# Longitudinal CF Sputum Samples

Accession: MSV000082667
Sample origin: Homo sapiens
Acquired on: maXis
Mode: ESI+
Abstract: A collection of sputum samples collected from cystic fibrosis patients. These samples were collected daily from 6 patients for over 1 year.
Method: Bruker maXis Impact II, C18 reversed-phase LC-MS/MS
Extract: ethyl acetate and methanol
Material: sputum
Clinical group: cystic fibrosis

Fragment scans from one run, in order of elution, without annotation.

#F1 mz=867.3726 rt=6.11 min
264.2688	3
415.2052	3
437.1929	12
453.1683	100
454.1705	30
455.1693	7
603.5280	7
604.5342	8
605.5479	9
606.5474	4

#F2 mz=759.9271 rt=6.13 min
168.0644	32
184.0708	99
204.0863	62
264.2695	32
274.0926	100
292.1015	62
344.2784	33
366.1390	74
415.2074	40
437.1916	59

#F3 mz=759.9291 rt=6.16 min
184.0712	100
204.0850	33
274.0894	83
275.0945	21
292.1036	55
366.1427	85
415.2163	47
437.1944	42
453.1580	23
520.5097	55

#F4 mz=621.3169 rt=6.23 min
136.0767	48
140.0704	10
249.1612	11
249.2473	10
361.2743	100
362.2747	29
462.2615	11
485.7382	11
543.8008	9
619.8035	10

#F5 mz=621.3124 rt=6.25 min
136.0774	16
159.1113	7
203.1840	9
204.1831	8
249.1602	10
263.0999	7
361.2725	100
362.2781	28
363.2789	12
569.3155	5

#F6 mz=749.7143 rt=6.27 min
184.0737	88
249.1580	52
277.1516	30
361.2727	57
605.5478	100
606.5474	62
611.5386	19
746.6011	38
747.5964	26
749.7190	22

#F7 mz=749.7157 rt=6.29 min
184.0734	67
249.1572	66
277.1547	45
361.2712	31
392.2943	33
605.5466	100
606.5513	80
746.6024	74
747.6021	39
749.7183	36

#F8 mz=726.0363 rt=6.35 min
136.0725	27
184.0740	35
249.1612	23
337.2717	100
338.2735	20
339.2870	80
361.2754	22
392.2928	44
585.5269	36
724.5254	19

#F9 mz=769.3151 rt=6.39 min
184.0721	100
274.0904	9
343.0772	12
447.1397	20
505.1372	17
627.5377	30
629.5472	23
761.9148	15
766.5333	9
769.3187	11

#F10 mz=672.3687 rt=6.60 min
123.1183	9
126.0612	13
138.0544	31
162.0723	17
184.0749	100
186.0744	10
264.2636	21
339.2885	50
340.2874	13
428.3956	7

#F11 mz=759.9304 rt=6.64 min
184.0722	100
204.0866	46
274.0912	62
275.0966	13
292.1028	28
366.1380	43
367.1434	14
520.5082	18
521.5178	14
577.5170	14

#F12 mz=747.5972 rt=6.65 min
184.0731	100
185.0766	8
265.2524	3
361.2694	4
603.5336	16
604.5362	8
605.5475	55
606.5537	17
607.5613	4

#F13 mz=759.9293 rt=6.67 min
168.0691	10
184.0724	100
204.0852	23
274.0903	36
292.1035	17
339.2881	13
366.1396	40
520.5049	22
756.5475	17
757.5542	15

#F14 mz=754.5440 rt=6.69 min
184.0726	21
260.1933	15
268.2244	11
361.2723	34
362.2757	12
382.2686	37
392.2908	12
467.3527	12
495.3507	16
754.5421	100

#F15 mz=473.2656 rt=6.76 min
120.9648	5
190.9663	5
194.9987	3
313.2713	8
353.2656	5
415.2228	13
431.1866	6
433.2292	100
449.1944	5
467.2119	3

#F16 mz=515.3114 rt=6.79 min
104.1069	38
146.9805	3
313.2717	7
459.2466	100
460.2550	5
478.3246	9
479.3358	4
485.7760	3
515.3094	17

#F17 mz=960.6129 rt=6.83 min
339.2886	100
340.2955	15
341.2995	4
480.3066	32
481.3127	5

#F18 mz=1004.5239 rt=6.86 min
184.0739	10
283.1317	14
414.1631	10
480.3111	9
518.3198	9
522.3556	100
523.3592	40
524.2969	6
544.3362	10
659.6468	5

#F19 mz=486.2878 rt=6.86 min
98.9848	10
155.0096	12
173.0206	7
184.0717	3
247.0637	3
313.2730	100
314.2764	18
315.2794	4

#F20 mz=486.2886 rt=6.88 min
95.0846	3
98.9824	8
109.0993	5
124.9367	4
155.0079	14
173.0176	8
239.2326	8
313.2717	100
314.2771	21
423.2105	3

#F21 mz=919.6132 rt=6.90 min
339.2878	40
397.2717	18
422.2962	12
440.3118	96
441.3149	24
462.2952	17
480.3063	100
481.3100	25
482.3123	9
482.3556	11

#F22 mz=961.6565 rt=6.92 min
104.1070	5
339.2869	17
462.2961	8
480.3066	41
481.3098	11
482.3591	100
483.3613	29
484.3637	4
522.3535	20
523.3583	7

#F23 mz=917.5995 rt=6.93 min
104.1077	5
339.2886	31
340.2894	9
438.2971	43
439.3004	6
462.2953	15
480.3063	72
481.3105	21
482.3588	100
483.3605	23

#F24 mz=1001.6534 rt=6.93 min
104.1069	6
184.0719	4
482.3592	60
483.3615	14
504.3426	4
522.3539	100
523.3577	22
524.3613	3

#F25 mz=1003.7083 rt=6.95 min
104.1073	6
184.0720	5
480.3430	4
482.3593	83
483.3605	21
522.3545	100
523.3560	31
524.3646	6
544.3333	6
1003.7061	45

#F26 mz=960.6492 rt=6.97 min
104.1065	4
184.0717	4
480.3420	22
481.3461	6
482.3603	7
504.3417	3
522.3529	100
523.3572	25
524.3648	4
544.3358	4

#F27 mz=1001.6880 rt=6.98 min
184.0731	7
366.1412	8
480.3423	48
481.3486	14
482.3539	11
522.3536	100
523.3575	28
524.3594	8
544.3317	6
1001.6910	28

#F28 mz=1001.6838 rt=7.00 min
136.0743	14
187.1387	11
283.1272	51
295.1069	26
343.1981	18
366.1356	10
414.1647	16
480.3436	26
522.3488	100
523.3583	45

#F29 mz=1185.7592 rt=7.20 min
184.0746	26
720.5930	13
724.5209	12
725.5508	11
729.5227	9
754.5342	15
758.5912	10
788.6231	18
789.6145	11
1185.7657	100

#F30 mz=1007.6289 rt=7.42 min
283.1254	8
341.3022	40
342.3109	7
464.3090	20
482.3231	100
483.3262	34
484.3297	7
524.3680	30
525.3752	8
526.2939	7

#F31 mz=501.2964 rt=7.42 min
341.3040	13
361.2714	6
363.2892	4
443.2523	14
461.2625	100
462.2609	6
477.2245	4
495.2333	3

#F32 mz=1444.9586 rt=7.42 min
464.3103	6
482.3225	100
483.3257	23
484.3286	6
963.6417	43
964.6413	18
965.6403	4

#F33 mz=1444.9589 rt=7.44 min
464.3149	4
482.3209	100
483.3236	37
484.3301	4
524.3741	19
525.3622	4
721.5811	7
732.5636	4
963.6356	38
964.6356	20

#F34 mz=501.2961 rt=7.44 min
140.0706	4
164.0063	4
341.3057	9
361.2753	11
362.2724	4
443.2502	9
461.2615	100
462.2722	6

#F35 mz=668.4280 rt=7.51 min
138.0560	100
144.0664	15
168.0638	90
187.0772	13
204.0847	66
264.2684	27
265.2678	21
366.1386	36
540.3642	13
628.5941	33

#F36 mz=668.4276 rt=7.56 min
138.0553	100
168.0643	35
186.0767	17
204.0869	34
264.2632	29
265.2690	15
266.2764	14
366.1377	37
628.6041	52
629.6148	24

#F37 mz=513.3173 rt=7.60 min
98.9856	14
104.1066	38
124.9986	16
155.0096	23
184.0736	61
341.3031	100
342.3062	18
343.3146	12
510.3891	24
511.3857	16

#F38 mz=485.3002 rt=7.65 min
176.9917	12
194.9997	7
294.3163	8
341.3008	6
427.2570	8
445.2678	100
479.2376	7

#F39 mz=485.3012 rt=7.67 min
97.0308	5
145.9962	13
176.9897	21
301.1295	4
312.3264	9
342.3052	8
365.3028	7
382.9787	5
427.2554	8
445.2672	100

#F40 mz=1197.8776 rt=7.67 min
184.0735	31
466.3262	19
532.3721	13
589.5545	13
730.5804	21
731.6140	14
732.5507	100
733.5588	53
734.5648	31
810.5966	12

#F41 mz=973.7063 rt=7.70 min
264.2673	54
265.2690	38
508.3724	66
509.3809	29
510.3916	36
628.6010	27
629.6022	30
630.6133	100
632.6316	78
633.6386	36

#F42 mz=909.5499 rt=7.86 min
184.0716	77
185.0755	17
283.0169	100
341.3054	17
627.5467	29
628.5377	33
629.5452	45
630.5469	26
631.5522	31
909.5486	40

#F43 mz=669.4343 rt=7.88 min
138.0554	77
139.0600	21
168.0671	66
186.0756	55
204.0857	56
264.2683	100
366.1376	55
612.6071	22
630.6212	20
631.6143	20

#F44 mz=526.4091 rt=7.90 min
102.0913	8
115.0394	9
123.1176	8
184.0714	13
255.2318	47
256.2371	9
312.2890	100
313.2910	20
341.3010	8
526.4066	14

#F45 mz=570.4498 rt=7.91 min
149.0605	8
181.0955	54
219.1725	21
220.1759	8
237.1597	100
238.1615	10
293.2203	5
329.1469	22
385.2088	20
441.2769	22

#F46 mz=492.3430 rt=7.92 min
86.0998	6
142.0246	8
155.0082	7
320.3319	100
321.3356	40
338.3423	55
339.3460	10
418.3027	6
422.3101	6
492.3396	10

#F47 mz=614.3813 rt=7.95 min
138.0540	100
168.0649	44
186.0759	35
204.0849	34
264.2666	78
366.1386	10
502.4996	18
520.5073	70
521.5170	17
612.4355	13

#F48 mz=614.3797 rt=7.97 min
138.0551	70
168.0645	49
186.0736	29
204.0865	39
264.2674	100
366.1388	28
503.4948	21
504.5096	15
520.5032	59
521.5122	15

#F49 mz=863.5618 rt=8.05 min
95.0852	7
184.0722	45
264.2779	7
520.5044	7
601.5164	17
602.5248	14
603.5310	100
604.5392	44
605.5477	41
606.5403	10

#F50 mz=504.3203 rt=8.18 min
263.0480	16
263.1322	6
319.1077	42
320.1113	12
375.1683	100
376.1739	26
393.2291	7
431.2357	28
432.2252	8
487.2917	10

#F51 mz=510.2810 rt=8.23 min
239.2401	5
272.2543	4
285.1736	5
321.1901	5
337.2057	15
370.3316	5
453.2160	43
454.2180	16
472.2263	4
510.2816	100

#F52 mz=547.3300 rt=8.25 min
115.0770	8
184.0714	22
263.0447	27
319.1097	24
319.1558	8
320.1044	9
372.3533	8
375.1715	100
376.1738	44
431.2329	23

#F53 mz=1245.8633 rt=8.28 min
184.0720	26
362.2746	5
366.1325	12
603.5227	5
758.5694	100
759.5721	42
760.5754	20
762.6096	6
772.5938	4
810.6005	13

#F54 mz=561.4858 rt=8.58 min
86.0969	7
104.1070	100
124.9993	21
181.0233	8
184.0729	85
185.0773	4
240.0979	6
245.2266	4
263.2377	4
501.3313	5

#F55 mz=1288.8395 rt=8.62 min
184.0732	22
564.4370	5
756.5963	3
758.5667	100
759.5686	42
760.5745	26
761.5927	6
780.5500	7

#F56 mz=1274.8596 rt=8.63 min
184.0729	38
742.5734	11
743.5751	8
744.5868	100
745.5935	50
746.6057	69
747.6017	29
758.5693	10
759.5679	8
784.5849	10

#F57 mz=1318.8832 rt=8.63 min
184.0731	43
564.4382	21
780.5603	12
784.5864	67
785.5861	48
786.5991	62
788.5434	19
788.6157	100
789.6219	49
810.5961	14

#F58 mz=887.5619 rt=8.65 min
133.0990	9
184.0737	46
283.0212	23
341.3019	47
627.5339	100
628.5422	40
629.5436	45
630.5552	20
631.5587	12
887.5620	9

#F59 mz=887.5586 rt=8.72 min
184.0742	100
204.1775	10
283.0217	12
341.2989	14
583.3324	9
625.5201	14
627.5397	79
628.5349	57
629.5440	40
630.5516	31

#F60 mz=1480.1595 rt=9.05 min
184.0733	32
728.5582	34
734.5745	71
735.5623	34
752.5626	52
753.5675	44
758.5721	100
760.5828	69
1478.1458	29
1480.1531	30

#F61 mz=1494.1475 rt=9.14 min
184.0730	38
744.5867	100
745.5951	26
746.5972	51
760.5895	52
761.5903	26
766.5693	27
770.6072	30
1492.1404	57
1494.1428	53

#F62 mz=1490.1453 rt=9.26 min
734.5690	84
735.5732	58
744.5924	39
746.6046	29
758.5684	43
759.5853	25
760.5853	100
761.5791	40
762.5996	22
788.6149	21

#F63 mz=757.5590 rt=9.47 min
184.0728	100
185.0759	4

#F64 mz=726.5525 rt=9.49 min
146.9809	19
184.0725	44
337.2714	96
339.2882	62
361.2742	49
542.4907	100
543.4951	44
666.4827	93
667.4831	42
726.5604	19

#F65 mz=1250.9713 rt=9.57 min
184.0732	36
703.5712	100
704.5769	30
705.5920	8
756.5345	5
781.5497	7
782.5526	5
788.6335	5
789.6282	5
832.5986	5

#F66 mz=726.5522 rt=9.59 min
146.9828	18
184.0733	46
337.2724	83
339.2873	40
361.2726	53
542.4911	100
543.4917	37
666.4826	93
667.4869	43
726.5567	29

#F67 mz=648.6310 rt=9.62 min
141.1581	8
161.1328	7
219.2209	10
223.1225	8
253.2679	15
264.2664	100
264.3102	8
265.2731	38
282.2762	13
439.3748	8

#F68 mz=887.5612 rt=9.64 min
161.1357	6
184.0720	100
185.0755	11
213.1567	8
283.0124	5
341.2988	8
627.5331	22
628.5377	8
629.5411	13
884.7389	7

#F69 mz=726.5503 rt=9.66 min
184.0728	47
337.2731	100
339.2872	72
361.2720	64
364.2594	22
542.4874	83
543.4920	32
666.4813	89
667.4859	32
726.5561	24

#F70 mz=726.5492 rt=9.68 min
184.0730	40
337.2728	100
339.2865	45
361.2720	40
363.2882	20
364.2609	18
542.4886	78
543.4952	42
666.4807	88
667.4830	41

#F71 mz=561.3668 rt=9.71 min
85.0654	10
118.0886	8
141.0846	10
167.0796	8
191.0939	9
251.1192	9
297.1194	8
503.4054	9
559.3514	8
561.3718	100

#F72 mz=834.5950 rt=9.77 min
146.9815	9
184.0727	100
185.0752	7
236.2359	15
264.2674	22
492.4760	40
493.4819	14
773.5093	7
816.5779	10
832.5811	13

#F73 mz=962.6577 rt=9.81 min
361.1927	4
417.2552	15
418.2574	3
473.3158	100
474.3200	26
475.3282	8
495.2958	15
616.5876	3

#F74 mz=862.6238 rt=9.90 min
86.0976	7
146.9833	8
184.0730	100
185.0780	6
262.2513	14
518.4919	13
519.4935	17
520.5055	10
603.5310	9
862.6248	10

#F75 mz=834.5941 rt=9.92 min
146.9838	8
184.0731	100
185.0746	7
236.2380	8
264.2688	14
474.4656	5
492.4745	24
493.4777	6
773.5109	8
832.5816	11

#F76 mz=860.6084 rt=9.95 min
184.0727	100
185.0741	12
262.2518	86
263.2563	15
500.4841	19
501.4819	16
518.4930	87
519.4987	30
842.5975	14
843.6027	11

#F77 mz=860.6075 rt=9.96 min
184.0723	94
185.0757	13
262.2515	84
263.2543	14
280.2607	15
500.4824	31
518.4914	100
519.4949	46
520.4974	11
842.5939	16

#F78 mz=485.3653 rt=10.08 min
140.1087	11
172.0781	31
173.0885	8
268.3002	22
309.2633	11
319.1476	10
326.2867	100
327.2889	15
382.3643	13
439.3721	8

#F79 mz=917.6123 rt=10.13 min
184.0768	41
259.1663	29
415.1721	47
471.2334	50
527.2952	76
563.2202	31
581.2370	100
731.4121	27
742.5573	25
914.6617	31

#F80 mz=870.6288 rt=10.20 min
146.9793	15
184.0731	100
191.1770	5
689.6016	5
811.5649	11
812.5833	6
813.5759	17
814.5728	6
815.6008	8
870.6378	19

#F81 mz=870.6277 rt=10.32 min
184.0714	100
349.2636	5
526.3483	6
592.2980	5
689.5706	8
810.5838	5
811.5558	11
813.5700	34
814.5798	17
815.5903	15

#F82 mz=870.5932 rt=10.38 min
109.0996	6
146.9804	13
184.0724	61
687.5551	8
811.5637	10
813.5646	18
814.5746	10
815.5924	17
816.5842	6
870.5898	100

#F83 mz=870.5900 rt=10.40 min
146.9781	16
184.0719	88
255.1301	8
669.6298	8
811.5557	11
812.5519	12
813.5747	42
814.5637	20
815.6017	9
870.5988	100

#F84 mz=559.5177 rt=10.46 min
97.0656	10
111.0747	7
151.0762	8
195.1343	9
223.1306	7
281.1421	8
363.1621	7
557.3983	7
557.4407	7
559.5159	100

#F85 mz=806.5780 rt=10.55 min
146.9824	11
184.0724	100
185.0752	7
264.2694	9
361.2718	6
625.5127	4
626.5146	4
747.4882	4
749.5153	5
806.5706	4

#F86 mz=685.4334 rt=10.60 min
137.0571	10
152.0752	6
181.0825	8
184.0683	11
190.0929	7
222.1878	6
267.1155	7
323.1895	6
385.1915	7
685.4333	100

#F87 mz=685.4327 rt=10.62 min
184.0693	15
225.2218	7
243.2097	10
250.2429	9
313.1758	8
353.1221	8
382.1953	7
456.3464	7
683.3915	10
685.4333	100

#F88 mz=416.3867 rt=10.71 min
97.0651	7
107.0873	8
149.0541	6
150.0937	23
151.0974	6
153.0552	9
165.0566	6
314.0519	6
352.3041	7
416.3836	100

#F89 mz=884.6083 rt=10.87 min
184.0719	98
185.0769	20
300.2904	8
538.5168	13
539.5138	11
556.5204	10
557.5287	14
558.5301	7
880.7006	11
884.6064	100

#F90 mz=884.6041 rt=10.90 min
184.0737	82
185.0737	21
186.0758	8
256.2615	7
538.5099	9
556.5290	21
557.5294	12
558.5330	9
816.5803	7
884.6028	100

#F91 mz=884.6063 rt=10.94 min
184.0717	34
300.2935	3
539.5242	3
556.5377	6
557.5345	6
816.5844	2
880.7028	4
881.7132	4
882.5793	3
884.6033	100

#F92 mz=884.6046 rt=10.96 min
184.0717	22
206.0416	1
293.1193	1
514.4503	1
538.5144	2
539.5137	2
556.5313	2
557.5305	3
882.7468	1
884.6026	100

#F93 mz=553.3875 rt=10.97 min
99.0460	12
221.1152	22
263.1973	34
298.3493	15
313.1789	100
314.1851	30
550.6168	49
550.7507	12
551.6313	47
553.3917	62

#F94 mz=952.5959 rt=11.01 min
282.2763	9
328.1948	9
519.3596	11
521.2278	20
884.6070	100
885.6111	57
886.6104	15
906.5967	10
907.6083	9
949.6803	9

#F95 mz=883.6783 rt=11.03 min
184.0726	8
187.0362	14
453.3328	100
454.3375	32
455.3395	4

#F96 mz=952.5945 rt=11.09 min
481.4792	9
520.5003	18
539.4197	10
792.5967	10
844.6276	11
845.6021	12
884.6107	83
885.6136	100
886.6113	23
906.5989	11

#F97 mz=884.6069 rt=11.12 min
184.0731	10
185.0756	1
880.7069	1
881.7161	1
882.7116	1
884.6077	100

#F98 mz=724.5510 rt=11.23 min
184.0732	41
185.0781	6
337.2740	6
363.2916	5
722.4839	4
722.5515	100

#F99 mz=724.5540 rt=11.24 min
184.0728	60
185.0730	10
337.2774	4
585.5182	4
722.5522	100
724.5612	15

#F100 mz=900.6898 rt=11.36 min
111.1136	5
181.0882	4
183.1046	5
184.0730	100
185.0752	5
213.1785	5
295.1542	4
307.2876	4
841.6150	6
843.6158	8
